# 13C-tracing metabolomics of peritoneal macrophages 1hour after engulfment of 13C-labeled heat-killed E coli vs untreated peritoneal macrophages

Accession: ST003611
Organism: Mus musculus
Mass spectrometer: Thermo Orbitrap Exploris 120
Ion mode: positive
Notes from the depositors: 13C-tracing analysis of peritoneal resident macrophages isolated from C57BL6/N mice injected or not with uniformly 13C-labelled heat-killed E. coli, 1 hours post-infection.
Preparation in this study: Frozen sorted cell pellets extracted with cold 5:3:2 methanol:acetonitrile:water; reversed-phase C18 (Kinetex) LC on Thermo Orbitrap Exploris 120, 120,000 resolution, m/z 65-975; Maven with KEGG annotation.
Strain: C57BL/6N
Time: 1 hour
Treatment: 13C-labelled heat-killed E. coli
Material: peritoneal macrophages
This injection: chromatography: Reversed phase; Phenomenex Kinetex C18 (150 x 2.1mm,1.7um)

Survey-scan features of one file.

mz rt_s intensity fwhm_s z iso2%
154.134 167 1.1e5 2 - -
107.061 167 1.1e5 3 - -
125.071 167 9.0e4 6 - -
85.040 167 8.7e4 2 - -
108.068 167 7.5e4 4 - -
152.082 167 6.6e4 4 - -
97.076 167 1.1e6 1 - -
113.071 167 1.1e6 1 - -
101.071 167 1.1e6 1 - -
101.035 167 7.6e5 2 - -
122.071 167 5.7e5 2 - -
140.082 167 4.9e5 2 - -
163.098 167 3.5e5 4 - -
136.087 167 3.5e5 1 - -
99.092 167 3.5e5 2 - -
74.060 167 3.4e5 1 - -
115.050 167 2.9e5 2 - -
86.080 167 2.7e5 1 - -
131.082 167 2.6e5 2 - -
149.082 167 2.5e5 1 - -
95.061 167 2.3e5 1 - -
129.066 167 2.3e5 2 - -
454.293 167 2.2e5 4 1 -
140.118 167 1.9e5 2 - -
76.039 167 1.8e5 1 - -
115.087 167 1.8e5 3 - -
103.087 167 1.8e5 2 - -
72.081 167 1.6e5 1 - -
84.064 167 1.5e5 1 - -
194.140 167 1.5e5 4 - -
110.522 167 1.5e5 2 - -
98.072 167 1.5e5 2 - -
114.103 167 1.4e5 2 - -
716.212 167 1.4e5 8 - -
178.109 167 1.3e5 5 - -
120.056 167 1.1e5 8 - -
138.066 167 9.7e4 5 - -
167.093 167 9.6e4 6 - -
150.103 167 8.9e4 7 - -
154.098 167 8.3e4 4 - -
96.056 167 6.8e4 2 - -
148.087 167 6.5e4 4 - -
127.087 167 6.2e4 1 - -
554.176 167 5.7e5 1 1 27
559.132 167 4.0e5 2 1 28
351.330 167 2.2e5 4 - -
371.101 167 2.1e5 2 - -
79.029 167 1.1e5 61 - -
385.834 167 8.3e4 32 - -
797.530 167 7.5e4 22 - -
519.139 167 7.1e4 2 - -
526.432 168 1.2e5 2 - -
67.042 168 9.4e4 35 - -
703.477 168 1.4e5 3 1 -
796.526 168 9.4e4 15 - -
714.214 168 3.7e5 8 1 -
357.301 168 2.6e5 40 - -
700.528 168 2.4e5 26 1 -
778.576 168 2.3e5 31 1 -
777.563 168 2.3e5 22 - -
487.361 168 1.3e5 2 - -
789.618 168 1.1e5 19 - -
717.212 168 6.6e4 8 - -
719.170 168 6.4e4 6 1 -
99.056 170 8.5e5 1 - -
113.071 170 7.3e5 1 - -
97.076 170 5.4e5 1 - -
151.098 170 3.0e5 1 - -
155.129 170 1.7e5 1 - -
366.307 170 9.2e4 28 - -
759.070 170 6.0e4 5 - -
333.300 170 2.4e5 2 - -
704.562 170 6.1e4 2 - -
532.411 171 9.8e4 5 - -
399.211 171 2.7e5 2 1 -
377.229 171 2.4e5 2 1 -
110.522 171 1.4e5 5 - -
107.061 171 8.2e4 4 - -
553.390 172 4.4e5 6 1 -
431.183 172 6.0e5 2 1 10
531.408 172 2.7e5 5 - -
409.201 172 2.5e5 2 1 -
80.504 172 1.3e5 16 - -
99.056 172 1.3e6 1 - -
110.071 172 1.2e6 2 1 -
128.118 172 1.1e6 1 1 -
126.103 172 9.7e5 2 1 -
101.071 172 8.5e5 2 - -
97.076 172 8.5e5 2 - -
111.092 172 8.4e5 2 - -
153.113 172 6.5e5 2 - -
112.087 172 5.7e5 2 - -
101.035 172 4.9e5 1 - -
122.071 172 4.2e5 1 - -
163.098 172 4.1e5 1 - -
151.098 172 3.7e5 2 - -
99.092 172 3.3e5 2 - -
140.082 172 3.3e5 1 - -
123.079 172 2.9e5 2 - -
165.113 172 2.8e5 1 - -
167.129 172 2.8e5 2 - -
155.129 172 2.7e5 2 - -
113.108 172 2.3e5 2 - -
138.103 172 2.3e5 2 - -
129.066 172 2.3e5 1 - -
136.087 172 2.1e5 2 - -
149.082 172 1.9e5 2 - -
115.050 172 1.8e5 2 - -
140.118 172 1.8e5 3 - -
161.082 172 1.7e5 2 - -
131.082 172 1.7e5 1 - -
152.118 172 1.6e5 2 - -
192.124 172 1.5e5 1 - -
101.108 172 1.5e5 2 - -
109.076 172 1.4e5 2 - -
194.140 172 1.3e5 2 - -
96.068 172 1.3e5 1 - -
178.109 172 1.3e5 2 - -
179.129 172 1.2e5 2 - -
179.093 172 1.2e5 1 - -
142.098 172 1.1e5 3 - -
98.072 172 1.1e5 4 - -
177.113 172 1.1e5 2 - -
148.087 172 8.2e4 2 - -
125.071 172 6.9e4 4 - -
142.134 172 6.6e4 2 - -
119.082 172 6.3e4 2 - -
154.097 172 6.1e4 2 - -
127.087 172 6.1e4 2 - -
297.290 173 9.7e4 2 - -
480.309 173 9.6e4 4 - -
389.727 173 6.4e4 19 - -
158.096 173 1.2e5 97 - -
330.246 173 1.1e5 2 - -
232.182 174 6.8e4 3 - -
85.076 174 1.0e6 1 - -
746.510 174 4.2e5 23 1 -
124.087 174 1.2e6 1 - -
87.092 174 1.0e6 1 - -
99.056 174 9.6e5 1 - -
97.076 174 9.6e5 1 - -
128.118 174 8.9e5 1 - -
110.071 174 8.9e5 1 - -
126.103 174 8.6e5 1 - -
113.071 174 7.9e5 1 - -
111.092 174 7.5e5 1 - -
101.071 174 5.9e5 1 - -
112.087 174 5.4e5 1 - -
122.071 174 4.4e5 2 - -
151.098 174 3.6e5 1 - -
101.035 174 3.4e5 1 - -
136.087 174 3.1e5 4 - -
149.082 174 2.1e5 1 - -
95.061 174 1.7e5 1 - -
109.076 174 1.6e5 1 - -
282.279 175 8.9e5 2 1 -
174.128 175 1.5e5 98 - -
125.071 176 1.2e5 2 - -
98.512 176 8.1e5 4 - -
457.350 176 1.2e5 5 - -
452.395 176 7.3e4 4 - -
371.163 177 9.0e5 3 1 5
97.076 177 8.0e5 2 - -
74.060 177 2.0e5 2 - -
95.061 177 1.7e5 3 - -
408.368 177 1.7e5 5 1 -
482.361 177 1.0e5 16 - -
412.189 177 8.2e4 3 - -
124.087 177 1.3e6 3 - -
110.071 177 1.1e6 3 - -
87.092 177 9.8e5 2 - -
113.071 177 8.9e5 3 - -
128.118 177 8.4e5 3 - -
101.071 177 7.4e5 3 - -
126.103 177 7.4e5 2 - -
111.092 177 6.0e5 2 1 -
153.113 177 4.8e5 3 - -
163.098 177 4.6e5 5 - -
112.087 177 4.3e5 2 - -
122.071 177 3.7e5 2 - -
151.098 177 3.3e5 2 - -
99.092 177 2.3e5 3 - -
155.129 177 2.0e5 3 - -
113.108 177 1.9e5 4 - -
169.145 177 1.6e5 3 - -
192.124 177 1.4e5 6 - -
439.150 177 1.3e5 4 - -
194.140 177 1.3e5 9 - -
152.118 177 1.2e5 5 - -
115.087 177 1.1e5 3 - -
716.554 177 6.8e4 3 - -
140.082 177 3.3e5 4 - -
138.103 177 2.1e5 3 - -
86.079 177 1.7e5 4 - -
129.066 177 1.6e5 3 - -
131.082 177 1.5e5 3 - -
98.072 177 1.3e5 4 - -
142.098 177 1.1e5 4 - -
70.065 177 1.1e5 4 - -
125.107 177 1.0e5 4 - -
